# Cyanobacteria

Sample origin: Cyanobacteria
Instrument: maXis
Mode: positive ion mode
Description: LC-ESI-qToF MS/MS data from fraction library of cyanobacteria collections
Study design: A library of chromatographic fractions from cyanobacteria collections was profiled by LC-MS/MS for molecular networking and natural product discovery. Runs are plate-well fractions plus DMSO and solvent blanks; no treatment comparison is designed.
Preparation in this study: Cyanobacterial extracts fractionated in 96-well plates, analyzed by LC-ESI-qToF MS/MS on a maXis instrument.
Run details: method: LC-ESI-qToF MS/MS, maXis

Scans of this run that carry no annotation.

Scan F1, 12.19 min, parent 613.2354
217.1001:47 226.9476:47 228.0914:49 231.0918:49 232.9197:62 265.9649:47 281.0409:53 282.3235:62 283.2606:47 283.3109:62 287.1155:50 300.9734:58 331.1666:50 339.2042:76 380.3137:58 391.8965:55 406.9585:46 430.9160:55 469.9171:55 472.3232:55 479.2079:68 488.1541:47 489.1660:51 543.2493:54 565.5534:51 569.3555:59 577.3404:67 591.5157:50 602.4125:54 609.5947:53 609.6846:82 610.3594:46 610.4025:79 611.1682:88 611.3132:100 611.4683:71

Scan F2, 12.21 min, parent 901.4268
158.9628:9 226.9526:43 362.9294:11 430.9120:18 451.3203:7 466.5363:22 492.2561:8 493.2570:8 498.8977:9 505.2440:8 506.2271:7 519.2399:9 520.2437:15 521.2705:7 560.2415:11 561.2507:23 562.2496:12 563.2578:24 567.9310:7 575.2685:9 577.2894:9 578.2828:7 597.2597:7 605.2802:6 606.2793:14 607.2733:10 622.2744:41 623.2805:100 624.2882:51 625.2897:13 634.8660:7 634.8752:6 763.6212:7 770.8477:12 876.3409:7 899.5704:9

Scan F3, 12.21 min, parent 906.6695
158.9633:7 161.9699:7 207.0810:8 226.8844:7 226.9503:100 246.1005:8 265.9580:10 294.9385:16 301.7192:8 362.9285:26 430.9097:16 460.2221:11 491.5186:8 492.2536:14 494.5708:8 498.9121:11 520.2417:19 560.2334:9 562.2434:8 566.8867:7 567.8978:14 575.2562:13 606.2855:8 607.2780:10 623.2861:16 624.2891:33 625.2943:19 626.2904:8 634.8788:19 702.8578:15 770.8488:17 886.5472:12 902.5872:28 903.5634:39 904.5671:23 904.6582:10

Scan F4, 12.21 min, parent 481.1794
149.0188:23 172.1133:18 197.9759:20 213.0691:19 257.0788:19 261.9391:17 266.2827:20 275.1134:18 282.3098:22 284.2928:20 326.0182:23 331.1770:22 344.9236:22 397.1693:20 411.2691:20 413.7348:17 415.2379:21 441.2927:100 442.3037:20 464.5186:22 478.2738:16 478.3755:18 478.5312:52 478.7934:18 479.2440:30 479.5238:59

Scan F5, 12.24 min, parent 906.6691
158.9625:16 167.0160:8 226.9514:100 294.9440:15 309.1310:7 351.2246:7 362.9256:31 363.9291:15 430.9127:16 460.2276:7 466.5319:7 469.2008:8 473.3614:7 494.5640:10 498.8991:9 505.2338:7 520.2452:13 561.2482:8 562.2558:16 563.2537:9 566.8805:12 606.2831:16 607.2797:8 623.2864:9 624.2885:18 625.2770:11 634.8770:24 661.2993:10 674.8974:8 676.3199:8 702.8516:22 770.8509:27 838.8363:12 902.5825:17 903.5721:51 904.5693:33

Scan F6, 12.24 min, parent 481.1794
113.0205:31 145.9610:28 183.0977:27 212.2421:24 217.0764:26 254.2913:54 258.2879:23 265.9642:25 275.1675:29 293.1696:31 310.3394:31 331.1590:29 345.0088:24 362.9389:25 376.2491:27 394.8091:27 395.2126:27 395.4381:25 397.1457:31 413.2655:34 415.2341:24 415.2665:24 434.3473:45 441.2971:100 442.3039:47 442.4478:34 443.3027:30 448.7747:39 449.8124:34 452.4670:25 467.4221:27 478.2799:25 478.3159:51 478.5272:51 479.2423:46 479.5103:34

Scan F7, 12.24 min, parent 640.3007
108.0764:32 122.0949:35 123.0984:43 129.9860:38 165.0185:33 184.1036:32 226.1327:41 226.9510:32 265.9633:48 283.2619:33 283.2874:34 287.1523:34 315.2318:35 317.0329:34 352.9125:33 362.9260:42 364.9221:38 374.1482:32 385.2389:31 401.9331:36 437.8716:56 488.8707:41 537.9183:34 553.2957:54 554.3051:31 557.2490:42 569.3147:100 569.3693:32 570.3199:56 603.8490:32 605.3856:32 608.8820:32 637.3511:62 637.3902:58 638.1049:32 638.3806:32

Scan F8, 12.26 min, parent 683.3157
144.1183:39 148.0849:38 148.1164:43 150.1262:32 158.9627:39 171.0606:35 195.1139:32 197.9737:42 199.1178:52 216.0929:32 226.9510:100 305.1556:42 305.2426:36 336.8264:37 344.9246:32 364.0211:42 378.8990:35 419.2271:34 443.8734:38 459.1431:35 480.9965:35 496.2845:41 516.3582:43 522.5969:42 523.6011:33 526.5151:33 551.3662:41 597.3150:33 613.3510:44 614.3467:38 619.4429:35 634.8995:34 664.4649:35 679.4376:50 681.4214:42 681.5585:33

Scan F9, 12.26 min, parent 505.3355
157.0815:49 168.0752:55 171.0632:67 175.0347:43 177.1104:61 207.2076:41 252.8784:44 265.9588:48 270.3257:66 287.1564:48 300.9601:45 338.1353:48 353.7776:44 401.2475:49 407.1920:46 430.9250:46 437.2368:69 438.2313:86 441.0811:43 441.2942:91 502.4796:52 502.5352:53 503.2908:99 503.3220:48 503.3346:100 503.3698:89

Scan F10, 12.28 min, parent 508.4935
128.0530:43 167.0195:37 178.1266:40 226.9456:41 230.1045:41 233.9789:37 234.1159:40 254.2827:46 260.7951:37 268.9832:37 271.1614:49 303.9547:39 335.1456:40 362.9445:44 392.9113:38 414.8348:45 426.9404:39 437.2347:77 438.2338:68 441.2977:100 441.4292:38 442.3203:46 447.9131:38 450.5072:49 453.7826:39 453.8123:40 463.2430:50 464.2630:40 471.1118:42 485.8066:40 496.8081:46 505.3316:55 505.4316:73 506.4232:64 506.5555:86

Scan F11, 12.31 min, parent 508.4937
131.9946:51 170.9620:42 171.0635:46 199.0620:65 226.9551:57 230.1159:43 255.2866:49 262.1077:41 265.0512:47 268.3044:57 270.3359:46 284.8581:55 304.8954:50 306.8899:95 316.1736:57 354.0476:58 373.0880:49 413.0325:53 421.2268:42 423.1528:50 425.2022:56 430.3929:42 437.2357:86 438.2483:81 439.1487:72 441.2943:86 462.2878:75 469.3320:90 477.2769:47 505.3319:100 505.5104:53 505.5533:62 506.2846:50 506.3352:66 506.4234:49 506.5602:43

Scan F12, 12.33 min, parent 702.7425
133.0802:7 147.0862:9 158.9647:34 226.9522:98 227.9492:12 265.9588:14 272.0853:7 292.9655:8 362.9258:26 363.8460:7 363.9278:16 364.0700:8 364.9326:8 392.1567:9 411.1851:7 420.2173:7 420.8050:10 430.9138:100 431.9143:10 438.1762:7 439.1391:8 439.5187:7 469.9330:10 495.2726:8 498.9023:29 533.5613:7 562.2549:8 566.8899:11 566.9412:8 569.3177:8 583.8786:9 634.8552:9 634.8897:14 660.4584:8 665.3981:7 672.4240:8

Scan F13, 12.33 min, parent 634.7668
67.9311:6 90.9796:11 117.0677:6 140.0451:8 156.0752:9 158.9648:56 165.0136:6 224.9404:7 226.9523:55 227.9622:7 283.2689:7 294.9403:9 333.9388:6 361.1898:6 362.9276:47 363.9292:9 364.9364:6 373.1523:6 413.3105:7 430.9132:100 437.2477:8 498.9052:15 499.9220:6 504.3267:7 516.3123:7 520.5810:6 545.2971:6 553.3057:7 566.8904:7 569.2797:10 569.3126:10 605.9055:7 610.6125:7 619.6750:6 631.5020:6 632.8781:6

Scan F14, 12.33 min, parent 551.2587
122.0969:72 129.9898:24 155.0720:25 166.9777:24 184.1065:34 197.1482:31 197.9762:27 214.1282:45 215.0932:24 245.0312:32 250.0190:27 254.2821:26 265.9538:31 268.2984:53 282.3150:31 285.1059:26 285.3008:31 297.3419:26 345.9155:25 350.3491:35 350.9529:25 362.9317:27 381.0866:24 394.0665:29 403.1855:27 414.2821:27 481.2564:100 482.2655:44 483.3557:25 484.2609:25 537.6605:35 548.4059:27 548.5723:27 548.8627:28 549.2770:32 549.3696:30

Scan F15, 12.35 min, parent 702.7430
90.9815:4 158.9647:30 159.0012:4 173.1492:4 226.9521:48 227.9547:6 294.9352:4 336.2713:4 351.0314:4 361.9317:4 362.9268:33 363.9286:6 364.9230:4 401.9452:6 405.2424:4 423.2788:3 430.9162:100 430.9650:8 431.9145:12 432.9189:4 491.3566:3 498.9027:26 499.1826:3 500.9167:3 526.3550:3 542.9159:3 566.8884:34 569.3083:5 601.2756:3 622.3684:3 634.5618:4 634.8732:8 663.5004:4 669.4345:3 694.0433:3 699.3780:9

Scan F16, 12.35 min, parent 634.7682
147.0791:7 158.9635:37 185.0827:7 213.0754:9 226.9525:100 227.9443:10 227.9654:8 231.0951:9 242.9237:8 258.1655:7 265.9631:8 291.8937:8 294.9383:8 310.3202:10 322.2853:8 333.9433:8 349.1844:7 362.9282:71 386.0017:8 387.2970:7 430.7223:7 430.9142:67 432.9139:8 469.9318:11 498.9035:20 499.9017:9 513.0574:7 567.3444:7 567.8802:10 569.3098:15 598.6534:8 617.4338:8 618.4506:10 632.3378:10 632.4774:7 632.7233:7

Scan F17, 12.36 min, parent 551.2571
101.0604:39 111.0805:38 121.0524:35 122.0925:45 129.9899:70 158.9621:37 209.0407:47 226.9552:35 245.0220:40 245.0594:37 254.2856:39 255.3020:42 273.0910:37 282.2904:32 282.3230:60 292.3087:37 304.9643:34 310.3154:35 311.3013:39 315.3490:48 325.0566:36 378.3760:54 417.9809:38 425.2095:56 464.5164:48 465.5188:34 466.5542:40 469.9348:37 481.2570:100 520.5801:45 534.5655:55 536.5631:42 548.4528:33 548.5773:41 549.3417:43 549.5827:43

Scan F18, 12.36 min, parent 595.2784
130.0035:25 155.0675:17 158.9622:34 179.1395:17 201.0742:20 203.1453:19 217.1208:17 226.9501:41 228.1337:19 244.1256:18 296.3375:30 307.9046:21 314.3637:21 362.9268:29 430.9085:30 432.8604:20 441.2608:23 456.9323:20 460.8844:19 461.0297:21 464.5275:18 469.2521:21 492.5588:30 507.5834:19 510.2978:23 511.1797:18 518.2953:17 525.2873:100 529.0573:19 538.5934:35 549.4647:23 550.5849:22 563.3364:17 563.8420:17 592.8433:22 593.3629:36

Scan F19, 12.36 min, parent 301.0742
173.1073:59 177.1102:93 184.8878:78 232.9817:64 233.8929:63 239.1634:86 257.7723:59 259.1129:68 283.1750:100 286.1623:64 299.1121:61 299.3437:68

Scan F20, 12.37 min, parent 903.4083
158.9633:10 226.9547:100 362.9260:31 369.1266:10 430.9145:28 460.2392:10 466.5375:20 492.2486:12 494.5601:13 498.9002:11 507.2001:11 515.2399:11 516.2397:14 520.2459:11 553.2128:11 553.2454:12 563.2635:12 566.8876:17 575.2650:56 576.2747:24 577.2652:17 580.8215:9 593.2937:9 602.3005:10 606.2953:11 622.2842:9 623.2852:22 634.8773:21 661.3011:71 662.3054:29 702.8627:18 770.8434:19 838.8416:24 871.5370:14 885.5321:10 901.5745:23

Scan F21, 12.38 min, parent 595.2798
149.0016:40 184.8904:34 189.0567:29 197.9762:32 209.1370:28 226.9524:100 243.1190:32 254.2789:29 257.0920:30 262.1070:34 265.3065:30 268.2907:40 275.1997:28 284.2899:29 294.9364:68 316.1798:38 362.9321:51 430.9188:35 456.3196:28 456.8514:31 488.8757:36 504.2552:29 509.2695:35 510.5762:29 524.3111:36 525.2842:85 526.2914:76 547.2833:51 551.5846:29 564.9953:40 592.2520:33 592.6282:41 593.2290:33 593.3404:42 593.3743:46 593.4433:35

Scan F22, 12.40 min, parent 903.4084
226.9528:53 283.2606:7 362.9276:20 430.9124:16 459.2221:9 460.2315:14 466.5311:15 473.2336:12 474.2314:9 487.2457:11 492.2473:11 498.9071:7 515.2429:20 516.2477:14 519.2408:17 520.2446:9 547.2726:12 548.2842:8 553.2188:12 566.8893:9 575.2636:49 576.2663:31 577.2693:11 606.2825:9 607.2630:8 622.2766:10 623.2860:10 629.2557:9 634.8677:13 635.2849:7 661.3019:100 662.3057:22 663.3197:7 702.8630:18 770.8478:13 901.5807:23

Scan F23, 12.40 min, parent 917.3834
226.9488:100 265.9723:27 362.9233:40 378.1512:28 430.9031:36 465.2350:31 466.5370:38 475.2385:43 493.2107:30 494.5666:58 495.5724:45 503.2437:57 504.2493:33 522.5972:38 535.2454:31 536.2461:36 537.2437:76 538.2542:27 553.2306:33 563.2658:56 564.2736:34 565.2429:54 566.8794:33 580.2869:36 622.2536:38 622.2912:33 830.5246:48 832.5462:41 840.5031:42 848.5231:30 858.5347:41 859.5294:28 881.5143:34 899.5165:34 900.5311:56 914.5795:37

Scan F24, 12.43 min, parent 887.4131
158.9600:24 206.2116:18 226.9514:53 320.8575:19 362.9255:54 420.8947:19 448.0081:18 456.3237:18 459.2192:20 461.7987:18 466.5322:100 467.5403:38 468.5362:46 468.5721:23 491.2414:18 495.5598:18 496.5710:18 498.8948:28 522.5944:29 523.5958:24 533.2119:19 566.2352:18 575.2662:30 593.2984:23 607.2448:37 608.2601:28 649.2693:18 673.8819:29 700.6436:19 734.7906:20 746.8864:18 812.5525:27 815.5059:38 828.5513:23 829.5594:19 885.5544:24

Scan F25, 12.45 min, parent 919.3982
200.9524:8 226.9505:40 261.1278:12 265.9620:12 281.2005:9 362.9240:12 401.9579:10 430.9134:26 431.9362:12 478.2358:11 492.2598:8 493.2658:10 503.2362:21 535.2329:17 536.2578:11 537.2458:11 538.2543:12 540.2697:8 563.2561:16 564.2682:19 565.2567:12 566.8863:13 567.2383:15 569.2466:12 608.2430:12 609.9454:9 622.2699:10 634.8729:9 785.5373:8 787.8348:12 830.5238:10 833.5729:11 848.5096:10 858.4926:11 899.5494:10 917.5370:100

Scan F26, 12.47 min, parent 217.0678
147.0930:31 190.1550:37 192.1167:40 215.1250:100

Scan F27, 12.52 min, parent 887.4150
158.9359:6 160.9460:7 216.8868:6 226.9142:25 228.9124:5 273.1459:6 310.0198:5 320.8058:6 362.8635:7 364.9494:6 366.9251:5 400.0453:8 466.4527:46 467.4596:34 468.4440:7 473.1461:10 475.1393:6 515.1494:8 522.4999:8 528.7731:7 533.1549:7 575.1664:9 607.1419:12 608.1562:7 610.1792:5 702.7241:7 748.7603:5 755.1339:8 800.3850:5 816.3604:14 827.4063:9 828.4036:8 856.4004:10 885.3038:6 885.4114:10 887.4156:100

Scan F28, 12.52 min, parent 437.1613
228.9184:5 232.9343:5 282.2248:5 286.2642:4 300.0764:5 321.8046:4 351.0825:4 373.0879:4 402.1815:5 406.1382:9 407.1534:4 421.2346:5 434.1395:4 434.2132:8 435.1447:10 437.1617:100

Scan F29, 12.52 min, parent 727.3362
158.9326:7 158.9502:7 164.9825:7 202.9513:7 215.0152:7 216.8868:7 217.0832:8 218.8842:8 226.9159:20 236.8717:8 252.8232:8 302.9271:8 311.2407:8 313.1532:8 321.0696:8 331.9248:9 350.8886:7 362.8630:9 369.2311:7 430.8380:12 466.4434:8 524.7402:7 524.8314:8 572.2764:8 589.7213:7 589.7552:8 651.2379:8 657.2678:10 660.1910:7 685.3158:35 686.3293:15 688.8633:8 692.7704:7 724.5104:7 724.8480:9 727.3352:100
